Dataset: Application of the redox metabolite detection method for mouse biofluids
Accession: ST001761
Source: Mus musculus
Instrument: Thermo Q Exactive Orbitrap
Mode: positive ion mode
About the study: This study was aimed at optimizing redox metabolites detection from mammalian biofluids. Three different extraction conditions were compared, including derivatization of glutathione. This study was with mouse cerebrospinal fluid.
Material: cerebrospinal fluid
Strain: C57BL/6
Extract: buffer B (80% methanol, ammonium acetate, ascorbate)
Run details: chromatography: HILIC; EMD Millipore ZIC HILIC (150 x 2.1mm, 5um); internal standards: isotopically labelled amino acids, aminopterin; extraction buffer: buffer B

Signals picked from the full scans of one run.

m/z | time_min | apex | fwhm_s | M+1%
369.019 | 9.28 | 4.6e4 | 15 | -
139.112 | 9.28 | 4.6e4 | 93 | -
533.387 | 9.28 | 4.0e4 | 7 | -
183.101 | 9.28 | 3.9e4 | 33 | -
162.099 | 9.28 | 3.6e4 | 35 | -
186.185 | 9.28 | 3.6e4 | 38 | -
203.034 | 9.28 | 3.5e4 | 9 | -
147.091 | 9.28 | 3.4e4 | 10 | -
358.201 | 9.28 | 2.8e4 | 23 | -
477.161 | 9.30 | 1.0e5 | 12 | -
146.092 | 9.30 | 9.9e4 | 18 | -
147.086 | 9.30 | 9.0e4 | 22 | -
189.123 | 9.30 | 8.6e4 | 16 | -
250.086 | 9.30 | 8.3e4 | 134 | -
130.058 | 9.30 | 8.0e4 | 16 | -
101.107 | 9.30 | 6.3e4 | 48 | -
85.052 | 9.30 | 5.5e4 | 18 | -
358.163 | 9.30 | 5.3e4 | 9 | -
236.221 | 9.30 | 5.0e4 | 9 | -
211.180 | 9.30 | 4.3e4 | 22 | -
457.157 | 9.30 | 4.1e4 | 33 | -
247.035 | 9.30 | 3.9e4 | 13 | -
115.075 | 9.30 | 3.2e4 | 46 | -
225.196 | 9.30 | 3.0e4 | 81 | -
261.144 | 9.33 | 8.5e4 | 14 | -
434.334 | 9.33 | 8.2e4 | 203 | -
374.062 | 9.33 | 5.8e4 | 56 | -
267.076 | 9.33 | 5.1e4 | 15 | -
557.246 | 9.33 | 4.9e4 | 88 | -
184.108 | 9.33 | 4.0e4 | 27 | -
107.070 | 9.33 | 3.6e4 | 66 | -
168.138 | 9.33 | 3.4e4 | 44 | -
306.299 | 9.33 | 3.4e4 | 18 | -
190.118 | 9.35 | 9.9e4 | 15 | -
174.087 | 9.35 | 6.6e4 | 15 | -
212.100 | 9.35 | 5.6e4 | 15 | -
612.181 | 9.35 | 4.2e4 | 81 | -
266.042 | 9.35 | 3.9e4 | 12 | -
402.127 | 9.35 | 3.8e4 | 7 | -
212.164 | 9.35 | 2.2e4 | 46 | -
209.038 | 9.38 | 9.5e4 | 12 | -
225.016 | 9.38 | 6.5e4 | 12 | -
133.061 | 9.38 | 5.0e4 | 12 | -
155.043 | 9.38 | 4.6e4 | 14 | -
226.159 | 9.38 | 3.7e4 | 51 | -
405.299 | 9.38 | 3.2e4 | 42 | -
167.081 | 9.38 | 2.9e4 | 39 | -
169.170 | 9.38 | 2.8e4 | 35 | -
74.094 | 9.38 | 2.8e4 | 42 | -
253.014 | 9.40 | 6.2e4 | 9 | -
249.030 | 9.40 | 5.2e4 | 11 | -
206.067 | 9.40 | 3.2e4 | 96 | -
330.979 | 9.40 | 2.4e4 | 6 | -
231.033 | 9.43 | 4.7e4 | 9 | -
149.060 | 9.43 | 4.1e4 | 54 | -
297.058 | 9.43 | 3.5e4 | 56 | -
758.219 | 9.43 | 3.3e4 | 36 | -
164.128 | 9.43 | 3.1e4 | 48 | -
400.253 | 9.43 | 2.5e4 | 38 | -
126.128 | 9.43 | 2.2e4 | 33 | -
493.350 | 9.45 | 5.9e4 | 46 | -
181.008 | 9.45 | 3.6e4 | 26 | -
191.066 | 9.45 | 3.4e4 | 20 | -
74.060 | 9.45 | 3.3e4 | 38 | -
158.118 | 9.45 | 3.2e4 | 45 | -
135.080 | 9.45 | 2.8e4 | 57 | -
533.387 | 9.45 | 2.6e4 | 24 | -
546.463 | 9.45 | 2.4e4 | 8 | -
291.253 | 9.45 | 2.3e4 | 17 | -
208.133 | 9.45 | 2.2e4 | 21 | -
201.160 | 9.45 | 2.2e4 | 30 | -
114.111 | 9.45 | 2.0e4 | 17 | -
190.050 | 9.48 | 3.4e4 | 30 | -
124.112 | 9.48 | 3.1e4 | 66 | -
326.108 | 9.48 | 3.0e4 | 9 | -
125.096 | 9.48 | 2.6e4 | 38 | -
348.090 | 9.48 | 2.6e4 | 8 | -
477.397 | 9.48 | 2.3e4 | 18 | -
166.046 | 9.50 | 3.5e4 | 79 | -
180.044 | 9.50 | 3.4e4 | 30 | -
137.984 | 9.50 | 2.8e4 | 24 | -
549.412 | 9.50 | 2.3e4 | 27 | -
426.209 | 9.50 | 2.0e4 | 6 | -
253.179 | 9.53 | 3.2e4 | 52 | -
126.055 | 9.53 | 2.7e4 | 47 | -
203.052 | 9.55 | 8.5e4 | 14 | -
521.381 | 9.55 | 5.8e4 | 62 | -
202.069 | 9.55 | 5.5e4 | 21 | -
144.066 | 9.55 | 4.2e4 | 55 | -
142.134 | 9.55 | 3.5e4 | 38 | -
219.097 | 9.55 | 2.9e4 | 21 | -
518.432 | 9.55 | 2.8e4 | 42 | -
362.211 | 9.55 | 2.5e4 | 21 | -
432.237 | 9.55 | 2.5e4 | 36 | -
140.107 | 9.55 | 2.2e4 | 24 | -
109.101 | 9.55 | 2.1e4 | 38 | -
157.097 | 9.55 | 1.9e4 | 18 | -
120.089 | 9.55 | 1.7e4 | 17 | -
136.064 | 9.58 | 8.3e4 | 6 | -
249.095 | 9.58 | 7.6e4 | 15 | -
